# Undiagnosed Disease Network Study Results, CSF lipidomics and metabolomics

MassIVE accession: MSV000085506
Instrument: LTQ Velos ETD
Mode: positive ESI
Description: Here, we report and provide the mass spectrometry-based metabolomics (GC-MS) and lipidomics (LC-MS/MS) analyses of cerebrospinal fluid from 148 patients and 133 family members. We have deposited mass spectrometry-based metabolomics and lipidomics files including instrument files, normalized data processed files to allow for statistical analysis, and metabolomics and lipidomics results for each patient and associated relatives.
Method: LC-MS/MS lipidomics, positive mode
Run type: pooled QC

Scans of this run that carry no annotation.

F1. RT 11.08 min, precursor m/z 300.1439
big peaks, above 20% of base peak at m/z 106.0804 / 240.1898 / 265.1934 / 282.1983 / 283.2014.
mid-size peaks, 5-20% at m/z 89.1115 / 97.1013 / 207.2611 / 243.1545 / 245.1066 / 257.3048 / 258.1610 / 264.1440 / 283.8346.

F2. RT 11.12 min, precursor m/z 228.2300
big peaks, above 20% of base peak at m/z 175.1892 / 193.1712 / 210.2031 / 211.1203.
mid-size peaks, 5-20% at m/z 88.0774 / 102.1415 / 168.0417 / 170.1616 / 186.9674.
small peaks, below 5% at m/z 126.0672 / 129.0120 / 142.0294 / 156.1603 / 169.1911.

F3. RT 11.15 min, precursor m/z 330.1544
big peaks, above 20% of base peak at m/z 145.1381 / 186.0798 / 256.2210 / 258.0538 / 294.2706 / 312.2805 / 313.3071.
mid-size peaks, 5-20% at m/z 73.0906 / 100.1342 / 207.1424 / 269.3044 / 270.1663 / 271.1084 / 274.0549.

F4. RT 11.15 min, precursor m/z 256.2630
big peaks, above 20% of base peak at m/z 111.1012 / 130.1289 / 135.1716 / 169.1917 / 186.1829 / 196.1549 / 212.0515 / 221.2766 / 228.1977 / 238.0905 / 239.1078.
mid-size peaks, 5-20% at m/z 83.1071 / 172.1316 / 219.9802.

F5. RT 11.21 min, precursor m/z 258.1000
big peaks, above 20% of base peak at m/z 88.0601 / 198.0309 / 240.1768 / 241.2897.
mid-size peaks, 5-20% at m/z 86.1068 / 96.9441 / 163.1638 / 168.0959 / 183.0634 / 186.1302 / 197.0915 / 201.1669 / 221.2669 / 239.1126.

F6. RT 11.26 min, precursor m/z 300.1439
big peaks, above 20% of base peak at m/z 282.2178 / 283.1920.
mid-size peaks, 5-20% at m/z 103.0859 / 106.1035 / 212.2696 / 218.0600 / 240.0255 / 241.2741 / 242.0560 / 258.8670 / 264.0697 / 271.3207.
small peaks, below 5% at m/z 164.1004 / 266.1781.

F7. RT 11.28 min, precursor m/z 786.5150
big peaks, above 20% of base peak at m/z 533.2747 / 730.5399 / 750.6795 / 768.5829 / 786.5116.
mid-size peaks, 5-20% at m/z 311.3202 / 350.2006 / 374.2514 / 701.1488 / 726.5832 / 727.5005 / 728.6083 / 751.8812 / 769.4416.

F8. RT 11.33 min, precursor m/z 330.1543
big peaks, above 20% of base peak at m/z 145.0938 / 186.0695 / 258.0719 / 268.2159 / 270.2654 / 311.2356 / 312.3190.
mid-size peaks, 5-20% at m/z 130.1345 / 187.1300 / 207.2068 / 238.2646 / 256.1837 / 294.2360 / 302.2261.

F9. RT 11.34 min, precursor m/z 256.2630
big peaks, above 20% of base peak at m/z 116.1089 / 172.0351 / 197.0871 / 211.9476 / 219.2681 / 220.0925 / 238.2522 / 239.0494.
mid-size peaks, 5-20% at m/z 130.0600 / 158.1658 / 180.1607 / 198.2271 / 198.9082 / 203.0088.

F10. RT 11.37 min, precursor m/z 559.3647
big peaks, above 20% of base peak at m/z 396.4877 / 447.2083 / 481.3546 / 483.7092 / 495.4453 / 503.2134 / 540.3727.

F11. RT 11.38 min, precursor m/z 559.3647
big peaks, above 20% of base peak at m/z 499.2557 / 501.1641 / 503.2245 / 540.5294 / 541.4163 / 542.4688 / 550.1649.
mid-size peaks, 5-20% at m/z 275.9302 / 371.2929 / 443.1966 / 447.2726 / 502.2966 / 522.7441 / 523.6801.

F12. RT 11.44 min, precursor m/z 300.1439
big peaks, above 20% of base peak at m/z 282.2400 / 283.1547.
mid-size peaks, 5-20% at m/z 81.0930 / 200.0652 / 225.2774 / 229.2619 / 232.2763 / 239.7432 / 240.7563 / 243.1433 / 246.2767 / 254.2604 / 265.2343.
small peaks, below 5% at m/z 245.1168.

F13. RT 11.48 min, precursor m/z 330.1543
big peaks, above 20% of base peak at m/z 186.0186 / 207.1003 / 258.0411 / 311.1920 / 312.2546 / 313.2773.
mid-size peaks, 5-20% at m/z 145.1896 / 184.9472 / 238.0942 / 254.2031 / 269.2561 / 270.2409 / 272.2224 / 294.0425.

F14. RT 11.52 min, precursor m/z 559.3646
big peaks, above 20% of base peak at m/z 503.2132.
mid-size peaks, 5-20% at m/z 447.1516.
small peaks, below 5% at m/z 385.1769.

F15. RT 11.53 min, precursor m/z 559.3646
big peaks, above 20% of base peak at m/z 503.2085.
mid-size peaks, 5-20% at m/z 504.2372 / 541.3927 / 542.4291.
small peaks, below 5% at m/z 313.2997 / 443.1769 / 499.0831 / 501.2670 / 523.3822 / 540.4799.

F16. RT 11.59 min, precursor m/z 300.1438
big peaks, above 20% of base peak at m/z 240.0827 / 258.2158 / 282.3383 / 283.2550.
mid-size peaks, 5-20% at m/z 106.0239 / 146.1684 / 168.1292 / 225.8584 / 241.1209 / 242.0418 / 243.2256 / 254.1171 / 255.2101 / 271.2300.

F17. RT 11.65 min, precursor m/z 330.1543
big peaks, above 20% of base peak at m/z 145.1326 / 186.0523 / 270.2588 / 311.7023 / 313.1107.
mid-size peaks, 5-20% at m/z 130.0744 / 206.9356 / 238.1649 / 255.2732 / 258.1239 / 268.3054 / 272.1351 / 288.2630 / 294.2511.

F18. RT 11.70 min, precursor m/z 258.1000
big peaks, above 20% of base peak at m/z 183.1617 / 226.2588 / 240.1250 / 241.2464.
mid-size peaks, 5-20% at m/z 88.1097 / 96.1022 / 159.1687 / 168.1191 / 173.2030 / 185.1788 / 200.0338 / 205.2634 / 230.2394 / 239.1912.

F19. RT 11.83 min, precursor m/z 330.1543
big peaks, above 20% of base peak at m/z 186.1238 / 330.1514.
mid-size peaks, 5-20% at m/z 145.1205 / 258.2068 / 268.3161 / 270.3300 / 312.3207.
small peaks, below 5% at m/z 177.2189 / 187.1674 / 207.1635 / 238.1918 / 256.2181 / 272.0290 / 313.2366.

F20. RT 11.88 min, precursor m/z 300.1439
big peaks, above 20% of base peak at m/z 282.1879 / 283.2501.
mid-size peaks, 5-20% at m/z 106.0879 / 122.0913 / 166.1930 / 181.9605 / 211.2251 / 212.1220 / 235.7793 / 255.1301 / 265.2891 / 281.2952 / 285.1455 / 291.7754.

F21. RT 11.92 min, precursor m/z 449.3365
big peaks, above 20% of base peak at m/z 169.0973 / 290.1886 / 291.2817 / 308.2256 / 309.3051 / 389.2158 / 431.3044 / 440.3416 / 449.3303.
mid-size peaks, 5-20% at m/z 164.0948 / 193.1175 / 394.3078 / 405.3396 / 432.2737.

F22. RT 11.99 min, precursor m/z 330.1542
big peaks, above 20% of base peak at m/z 145.1247 / 185.9669 / 268.2445 / 270.2625 / 312.2422.
mid-size peaks, 5-20% at m/z 187.1691 / 207.1226 / 255.1601 / 256.3162 / 257.9534 / 262.1309 / 294.1131 / 313.0253 / 320.7715.

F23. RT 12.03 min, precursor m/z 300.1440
big peaks, above 20% of base peak at m/z 240.1376 / 242.9420 / 283.1750.
mid-size peaks, 5-20% at m/z 107.0485 / 136.9245 / 185.0537 / 199.0909 / 216.2046 / 232.1908 / 235.1914 / 239.1758 / 265.2693 / 281.2197.
small peaks, below 5% at m/z 124.0429.

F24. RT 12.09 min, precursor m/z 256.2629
big peaks, above 20% of base peak at m/z 102.1164 / 220.1788 / 221.2688 / 238.1949 / 239.1684.
mid-size peaks, 5-20% at m/z 116.1405 / 121.0623 / 139.1318 / 177.1696 / 182.2268 / 196.1730 / 197.0259 / 198.7909 / 228.2364.

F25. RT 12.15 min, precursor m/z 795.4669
big peaks, above 20% of base peak at m/z 227.0680 / 311.2580 / 437.2659 / 611.4062.
mid-size peaks, 5-20% at m/z 127.0153 / 245.0937 / 281.2470 / 401.2089 / 527.2164.
small peaks, below 5% at m/z 562.8168.

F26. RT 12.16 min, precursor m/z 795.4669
big peaks, above 20% of base peak at m/z 737.3566.
mid-size peaks, 5-20% at m/z 437.2325 / 611.3777.

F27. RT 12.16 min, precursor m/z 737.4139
big peaks, above 20% of base peak at m/z 127.0154 / 227.0679 / 245.0937 / 281.2473 / 311.2580 / 401.2085 / 437.2660 / 611.4065.
mid-size peaks, 5-20% at m/z 189.0310 / 197.0573 / 241.0623 / 301.1561.
small peaks, below 5% at m/z 213.0521 / 527.2167.

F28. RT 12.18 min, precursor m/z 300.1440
big peaks, above 20% of base peak at m/z 168.0260 / 225.0600 / 226.2175 / 239.9990 / 240.9641 / 252.0213 / 272.0320 / 282.1444 / 283.2921.
mid-size peaks, 5-20% at m/z 83.0767 / 111.0426 / 258.2264 / 259.0201 / 265.7832.

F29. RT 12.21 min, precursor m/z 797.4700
big peaks, above 20% of base peak at m/z 227.0682 / 311.2585 / 312.2612 / 437.2654 / 438.2695 / 439.2723 / 612.4097 / 613.4138.
mid-size peaks, 5-20% at m/z 127.0153 / 228.0708 / 313.2660 / 401.2092 / 402.2139 / 611.4084.

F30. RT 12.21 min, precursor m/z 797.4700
big peaks, above 20% of base peak at m/z 738.4388 / 739.3771.
mid-size peaks, 5-20% at m/z 438.2147 / 439.2119 / 613.3671.
small peaks, below 5% at m/z 437.2379 / 612.3560 / 737.3398.
